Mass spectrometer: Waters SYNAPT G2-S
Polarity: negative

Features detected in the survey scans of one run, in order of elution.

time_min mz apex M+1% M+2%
3.16 404.184 4.5e3 - -
3.16 399.167 2.5e3 - -
3.16 211.061 1.7e3 - -
3.16 417.177 1.2e3 - -
3.16 124.007 9.0e2 - -
3.16 502.154 8.9e2 - -
3.16 282.098 7.0e2 - -
3.16 374.130 3.4e2 - -
3.18 307.140 1.5e3 - -
3.18 388.199 1.2e3 - -
3.18 379.213 1.2e3 - -
3.18 689.141 1.1e3 - -
3.18 431.192 1.1e3 - -
3.18 489.140 5.0e2 - -
3.18 253.070 4.6e2 - -
3.18 447.188 4.4e2 - -
3.20 113.024 4.3e3 - -
3.20 171.102 3.8e3 - -
3.20 467.085 3.8e3 - -
3.20 358.150 2.7e3 24 -
3.20 248.093 2.0e3 - -
3.20 306.138 1.7e3 - -
3.20 199.134 1.5e3 - -
3.20 637.144 1.3e3 38 -
3.20 243.124 1.3e3 - -
3.20 276.091 1.3e3 - -
3.20 236.092 8.3e2 - -
3.20 238.109 5.9e2 - -
3.20 162.023 5.8e2 - -
3.20 302.054 5.6e2 - -
3.20 319.214 4.2e2 - -
3.20 303.054 3.3e2 - -
3.21 481.101 4.5e3 22 -
3.21 383.133 3.7e3 - -
3.21 418.209 2.4e3 25 -
3.21 439.162 2.1e3 - -
3.21 273.171 1.7e3 - -
3.21 459.118 1.4e3 24 -
3.21 417.213 1.1e3 - -
3.21 317.161 8.3e2 - -
